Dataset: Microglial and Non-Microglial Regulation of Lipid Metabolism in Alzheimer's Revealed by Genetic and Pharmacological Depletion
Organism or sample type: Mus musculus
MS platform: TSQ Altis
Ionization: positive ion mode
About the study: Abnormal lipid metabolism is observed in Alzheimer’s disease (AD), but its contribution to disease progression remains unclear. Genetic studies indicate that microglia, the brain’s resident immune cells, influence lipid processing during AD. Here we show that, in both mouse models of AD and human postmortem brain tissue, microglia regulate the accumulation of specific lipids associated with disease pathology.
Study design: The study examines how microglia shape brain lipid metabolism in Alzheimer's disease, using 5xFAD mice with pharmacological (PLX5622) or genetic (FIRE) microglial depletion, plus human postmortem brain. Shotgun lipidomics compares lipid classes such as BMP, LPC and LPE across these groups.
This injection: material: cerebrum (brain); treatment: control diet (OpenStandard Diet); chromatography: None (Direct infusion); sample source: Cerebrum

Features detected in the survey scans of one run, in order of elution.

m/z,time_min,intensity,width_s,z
710.2,0.09,9.0e5,6,-
631.0,0.09,2.4e5,6,-
901.0,0.11,2.4e5,5,-
941.8,0.11,2.3e5,7,-
950.2,0.11,2.2e5,12,-
999.6,0.11,1.5e5,6,-
626.4,0.11,1.5e5,11,-
871.0,0.12,2.0e5,6,-
719.6,0.13,3.1e5,6,-
925.1,0.13,1.9e5,6,-
685.7,0.13,1.8e5,10,-
923.0,0.13,1.8e5,4,-
960.5,0.13,1.6e5,11,-
603.4,0.15,2.5e5,76,-
910.7,0.15,2.0e5,7,-
956.9,0.15,1.9e5,5,-
620.6,0.15,1.5e5,4,-
882.0,0.15,1.2e5,6,-
944.4,0.16,2.5e5,10,-
993.9,0.16,2.1e5,18,-
998.2,0.16,2.1e5,6,-
610.7,0.16,1.7e5,5,-
896.1,0.17,5.0e5,10,-
824.8,0.17,3.9e5,10,-
666.8,0.17,2.5e5,25,-
604.1,0.17,2.3e5,10,-
904.1,0.17,2.3e5,32,-
958.8,0.17,1.8e5,7,-
892.0,0.17,1.8e5,13,-
636.6,0.17,1.5e5,15,-
633.2,0.19,2.9e5,6,-
630.4,0.19,2.2e5,42,-
983.7,0.19,1.9e5,19,-
663.1,0.19,1.5e5,13,-
625.9,0.19,1.4e5,7,-
876.1,0.20,2.5e5,8,-
964.7,0.20,2.1e5,18,-
634.2,0.20,2.0e5,12,-
996.5,0.20,1.9e5,10,-
977.2,0.20,1.6e5,7,-
615.0,0.20,1.6e5,6,-
963.3,0.21,2.1e5,14,-
691.8,0.21,1.7e5,8,-
640.0,0.21,1.6e5,11,-
644.0,0.21,1.2e5,6,-
937.7,0.23,2.3e5,33,-
993.2,0.23,2.3e5,15,-
894.2,0.23,2.1e5,10,-
851.0,0.23,2.0e5,8,-
664.0,0.23,1.3e5,11,-
884.6,0.24,4.5e5,22,1
721.2,0.24,4.0e5,10,-
860.2,0.24,2.7e5,14,-
863.3,0.24,2.5e5,16,-
998.8,0.24,2.5e5,12,-
714.7,0.24,2.2e5,7,-
973.6,0.24,2.2e5,19,-
920.5,0.24,2.0e5,6,-
981.7,0.24,1.7e5,7,-
658.7,0.24,1.7e5,30,-
646.2,0.24,1.5e5,14,-
984.9,0.25,2.8e5,18,-
945.3,0.25,2.3e5,10,-
948.8,0.25,2.2e5,7,-
639.0,0.25,2.1e5,10,-
998.1,0.25,2.1e5,8,-
922.2,0.27,2.3e5,8,-
661.1,0.27,1.9e5,11,-
703.0,0.27,1.9e5,7,-
612.5,0.27,1.3e5,28,-
954.6,0.28,2.3e5,28,-
649.1,0.28,2.3e5,14,-
687.8,0.28,2.2e5,6,-
982.3,0.28,2.2e5,21,-
974.1,0.28,2.1e5,19,-
961.9,0.28,2.0e5,10,-
951.7,0.28,2.0e5,14,-
907.1,0.28,2.0e5,7,-
637.1,0.28,1.7e5,6,-
906.1,0.28,1.7e5,10,-
620.5,0.28,1.6e5,13,-
847.3,0.29,3.1e5,8,-
720.2,0.29,2.5e5,4,-
728.1,0.29,2.2e5,4,-
677.8,0.29,2.1e5,7,-
908.5,0.29,2.1e5,18,-
945.8,0.31,3.1e5,18,-
745.0,0.31,3.1e5,10,-
966.1,0.31,3.0e5,12,-
873.2,0.31,2.4e5,4,-
949.3,0.31,2.3e5,10,-
975.5,0.31,2.3e5,55,-
977.5,0.31,2.3e5,19,-
941.4,0.31,2.1e5,13,-
974.6,0.31,2.0e5,17,-
910.8,0.31,1.9e5,14,-
639.8,0.31,1.3e5,10,-
749.3,0.32,1.3e6,55,-
886.0,0.32,2.3e5,6,-
989.5,0.32,2.3e5,50,-
924.3,0.32,2.2e5,30,-
994.8,0.32,2.2e5,29,-
905.6,0.32,2.2e5,11,-
948.3,0.32,2.0e5,19,-
649.5,0.32,1.8e5,8,-
937.2,0.32,1.8e5,7,-
618.7,0.32,1.7e5,18,-
691.2,0.33,3.1e5,54,-
890.6,0.33,2.5e5,18,-
613.6,0.33,2.4e5,5,-
627.0,0.33,2.3e5,6,-
668.8,0.33,1.8e5,12,-
630.7,0.33,1.8e5,6,-
650.3,0.33,1.5e5,8,-
703.5,0.35,3.4e5,6,-
716.3,0.35,3.0e5,12,-
688.2,0.35,2.8e5,11,-
687.1,0.35,2.4e5,14,-
996.3,0.35,2.3e5,20,-
918.5,0.35,2.2e5,51,-
980.9,0.35,2.1e5,6,-
928.2,0.35,2.1e5,24,-
982.8,0.36,2.2e5,10,-
987.0,0.36,2.2e5,30,-
964.1,0.36,2.1e5,27,-
875.2,0.36,1.9e5,13,-
629.0,0.36,1.6e5,9,-
627.9,0.36,1.6e5,14,-
914.2,0.37,3.3e5,5,-
949.8,0.37,3.0e5,34,-
678.6,0.37,2.5e5,14,-
892.8,0.37,2.1e5,9,-
733.1,0.39,3.0e5,6,-
939.8,0.39,1.8e5,10,-
959.1,0.39,1.5e5,18,-
971.8,0.40,2.4e5,81,-
907.7,0.40,2.3e5,40,-
917.2,0.40,1.8e5,11,-
946.4,0.41,2.4e5,7,-
620.1,0.41,2.4e5,11,-
877.1,0.41,2.3e5,29,-
942.3,0.41,2.3e5,10,-
997.7,0.41,2.0e5,11,-
668.7,0.41,1.7e5,6,-
878.0,0.43,2.2e5,6,-
866.3,0.43,2.0e5,24,-
952.0,0.43,1.8e5,18,-
615.1,0.43,1.6e5,6,-
690.8,0.44,2.7e5,16,-
887.2,0.44,2.3e5,10,-
976.3,0.44,2.2e5,14,-
972.5,0.44,2.0e5,25,-
659.5,0.45,1.9e5,39,-
963.5,0.45,1.8e5,6,-
957.3,0.45,1.6e5,14,-
862.0,0.47,3.1e5,14,-
827.0,0.47,2.7e5,12,-
619.1,0.47,2.5e5,10,-
920.5,0.47,2.2e5,14,-
990.7,0.47,2.1e5,34,-
925.0,0.47,1.8e5,16,-
648.1,0.47,1.7e5,10,-
691.7,0.48,2.2e5,10,-
634.6,0.48,2.1e5,27,-
893.2,0.48,1.9e5,19,-
656.8,0.48,1.8e5,10,-
649.0,0.48,1.3e5,5,-
665.7,0.48,1.2e5,5,-
687.3,0.49,2.9e5,47,-
877.6,0.49,2.7e5,61,-
991.4,0.49,2.0e5,9,-
996.8,0.49,2.0e5,14,-
941.2,0.49,1.8e5,16,-
660.6,0.49,1.8e5,16,-
671.1,0.49,1.5e5,16,-
912.8,0.51,2.5e5,4,-
968.7,0.51,2.5e5,23,1
963.8,0.51,2.3e5,7,-
890.4,0.51,2.3e5,33,-
865.3,0.51,2.1e5,8,-
998.1,0.51,2.0e5,12,-
986.2,0.51,1.9e5,21,-
729.6,0.52,2.6e5,47,-
886.8,0.52,2.5e5,5,-
967.8,0.52,2.2e5,18,-
884.1,0.52,2.2e5,16,-
905.1,0.52,2.1e5,43,-
959.6,0.52,2.1e5,7,-
606.4,0.52,1.8e5,18,-
658.1,0.52,1.4e5,14,-
730.3,0.53,4.8e5,13,-
929.7,0.53,2.7e5,46,-
894.8,0.53,2.7e5,36,-
605.4,0.53,2.4e5,24,-
981.6,0.53,2.3e5,26,-
880.2,0.53,2.3e5,18,-
604.4,0.53,2.2e5,72,-
962.5,0.53,2.1e5,50,-
875.2,0.53,2.0e5,5,-
613.4,0.53,1.9e5,43,-
981.0,0.53,1.8e5,6,-
608.5,0.53,1.5e5,23,-
864.6,0.55,3.7e5,86,-
935.7,0.55,2.1e5,20,-
703.8,0.55,1.8e5,10,-
636.5,0.55,1.4e5,7,-
750.6,0.56,7.6e5,22,-
658.5,0.56,2.3e5,13,-
905.9,0.56,2.2e5,29,-
639.4,0.56,2.2e5,31,-
951.4,0.56,2.1e5,18,-
966.6,0.56,2.1e5,24,-
603.9,0.56,2.0e5,17,-
998.9,0.56,2.0e5,26,-
876.0,0.56,1.9e5,8,-
898.3,0.57,2.9e5,9,-
733.1,0.57,2.6e5,6,-
728.8,0.57,1.9e5,10,-
656.4,0.57,1.8e5,13,-
663.1,0.57,1.8e5,25,-
655.8,0.57,1.4e5,10,-
687.0,0.59,2.9e5,6,-
977.9,0.59,1.9e5,50,-
984.2,0.59,1.8e5,11,-
963.4,0.59,1.7e5,10,-
661.8,0.59,1.6e5,27,-
713.9,0.59,1.2e5,5,-
748.8,0.60,5.2e5,6,1
928.7,0.60,2.9e5,13,-
916.7,0.60,2.7e5,20,-
716.2,0.60,2.7e5,10,-
920.7,0.60,2.5e5,14,-
941.7,0.60,2.2e5,22,-
660.2,0.60,1.8e5,3,-
971.4,0.61,2.5e5,42,-
989.2,0.61,2.1e5,6,-
984.9,0.61,2.1e5,4,-
924.7,0.61,2.0e5,11,-
980.6,0.61,2.0e5,14,-
944.1,0.61,1.9e5,12,-
652.1,0.61,1.5e5,10,-
664.5,0.61,1.5e5,15,-
640.2,0.61,1.4e5,14,-
625.8,0.61,1.4e5,21,-
824.3,0.63,5.8e5,10,1
880.6,0.63,4.1e5,14,-
885.6,0.63,2.9e5,38,-
718.2,0.63,2.7e5,5,-
873.9,0.63,2.5e5,5,-
911.7,0.63,2.1e5,36,-
719.1,0.63,2.1e5,10,-
605.0,0.63,1.5e5,5,-
884.4,0.64,2.7e5,9,-
729.2,0.64,2.6e5,7,-
976.2,0.64,2.5e5,9,-
970.5,0.64,2.4e5,24,-
965.9,0.64,2.2e5,14,-
870.0,0.64,2.2e5,11,-
987.9,0.64,1.9e5,10,-
637.0,0.64,1.8e5,10,-
648.5,0.64,1.7e5,16,-
650.5,0.64,1.6e5,28,-
660.7,0.64,1.5e5,10,-
956.1,0.64,1.5e5,6,-
879.6,0.65,3.0e5,30,-
921.6,0.65,3.0e5,22,-
906.9,0.65,2.4e5,10,-
892.2,0.65,2.1e5,6,-
891.2,0.65,2.0e5,10,-
997.0,0.65,1.8e5,11,-
662.3,0.65,1.5e5,8,-
631.8,0.67,3.4e5,9,-
898.0,0.67,2.6e5,7,-
930.8,0.67,2.5e5,14,-
826.8,0.67,2.5e5,5,-
958.6,0.67,2.1e5,10,-
934.1,0.67,2.1e5,18,-
649.1,0.67,1.7e5,24,-
636.1,0.67,1.6e5,18,-
884.8,0.68,3.0e5,16,-
936.1,0.68,2.1e5,10,-
872.9,0.68,2.0e5,20,-
629.7,0.68,2.0e5,7,-
997.8,0.68,1.9e5,9,-
663.6,0.68,1.5e5,6,-
748.8,0.69,5.7e5,6,-
929.3,0.69,2.4e5,13,-
964.6,0.69,2.2e5,14,-
927.1,0.69,2.0e5,15,-
948.1,0.69,2.0e5,11,1
995.4,0.69,1.9e5,14,-
689.8,0.69,1.6e5,10,-
616.9,0.69,1.5e5,11,-
685.0,0.69,1.5e5,13,-
601.9,0.69,1.4e5,15,-
609.0,0.69,1.4e5,14,-
973.5,0.71,2.3e5,33,-
875.0,0.71,2.3e5,9,-
706.7,0.71,2.2e5,7,-
876.2,0.71,2.2e5,11,-
957.3,0.71,1.8e5,18,-
631.0,0.71,1.8e5,21,-
657.1,0.71,1.8e5,7,-
609.6,0.71,1.7e5,10,-
627.9,0.71,1.5e5,13,-
989.8,0.71,1.3e5,14,-
978.6,0.72,2.2e5,47,-
702.9,0.72,2.1e5,6,-
937.3,0.72,2.1e5,42,-
903.6,0.72,2.1e5,29,-
979.1,0.72,1.7e5,11,-
667.4,0.73,3.3e5,18,-
826.1,0.73,3.2e5,6,-
690.8,0.73,2.5e5,7,-
940.3,0.73,2.2e5,43,-
917.7,0.73,2.1e5,18,-
866.9,0.73,2.1e5,5,-
901.9,0.73,2.0e5,16,-
646.7,0.73,1.6e5,14,-
957.0,0.73,1.5e5,4,-
649.9,0.73,1.2e5,40,-
728.9,0.75,2.7e5,13,-
867.5,0.75,2.5e5,11,-
634.5,0.75,1.7e5,18,-
993.9,0.76,2.2e5,20,-
917.3,0.76,1.9e5,7,-
610.8,0.76,1.1e5,7,-
712.3,0.78,2.9e5,6,-
892.7,0.78,2.5e5,5,-
884.1,0.78,2.2e5,8,-
651.1,0.78,2.1e5,8,-
605.8,0.78,1.7e5,13,-
606.6,0.78,1.5e5,13,-
644.7,0.78,1.5e5,10,-
942.3,0.79,2.4e5,41,-
633.0,0.79,2.2e5,6,-
932.7,0.79,2.1e5,10,-
976.3,0.79,2.0e5,53,-
705.8,0.79,1.9e5,9,-
634.0,0.79,1.7e5,16,-
928.3,0.79,1.6e5,6,-
935.3,0.80,2.4e5,26,-
897.0,0.80,2.3e5,9,-
994.8,0.80,1.9e5,18,-
629.8,0.80,1.8e5,7,-
688.6,0.82,3.2e5,33,-
645.5,0.82,2.8e5,30,-
946.9,0.82,1.9e5,12,-
666.2,0.82,1.8e5,48,-
944.9,0.82,1.7e5,10,-
871.0,0.82,1.7e5,10,-
726.7,0.83,3.3e5,9,-
969.2,0.83,2.5e5,17,-
968.4,0.83,2.5e5,22,-
980.1,0.83,2.4e5,17,-
936.6,0.83,2.2e5,17,-
992.8,0.83,2.2e5,19,-
637.1,0.83,2.0e5,7,-
858.0,0.83,1.9e5,18,-
898.2,0.84,2.6e5,6,-
941.4,0.84,2.4e5,14,-
911.8,0.84,2.3e5,37,-
974.6,0.84,2.2e5,35,-
889.7,0.84,2.0e5,5,-
973.2,0.84,1.9e5,8,-
984.8,0.84,1.9e5,49,-
610.2,0.84,1.7e5,26,-
628.5,0.84,1.7e5,21,-
617.8,0.84,1.6e5,11,-
656.0,0.84,1.5e5,16,-
626.0,0.84,1.3e5,6,-
914.3,0.86,2.6e5,10,-
930.4,0.86,2.4e5,23,1
908.7,0.86,2.3e5,6,-
968.8,0.86,2.1e5,14,-
955.7,0.86,2.1e5,35,-
893.2,0.86,2.1e5,5,-
910.8,0.86,2.0e5,33,-
868.1,0.86,2.0e5,9,-
991.0,0.86,1.9e5,22,-
892.4,0.86,1.9e5,6,-
611.1,0.86,1.8e5,31,-
948.0,0.87,2.6e5,5,-
624.4,0.87,2.5e5,40,-
958.4,0.87,1.9e5,6,-
667.1,0.87,1.8e5,15,-
746.3,0.88,8.3e5,6,-
971.0,0.88,2.4e5,44,-
888.3,0.88,2.3e5,11,-
932.1,0.88,2.3e5,11,-
974.0,0.88,2.1e5,27,-
715.7,0.88,2.0e5,14,-
677.0,0.88,1.9e5,27,-
996.6,0.88,1.8e5,13,-
652.7,0.90,2.3e5,7,-
925.1,0.90,2.2e5,19,-
912.3,0.90,2.2e5,24,-
917.0,0.90,2.0e5,13,-
659.8,0.90,1.9e5,21,-
643.3,0.90,1.7e5,47,-
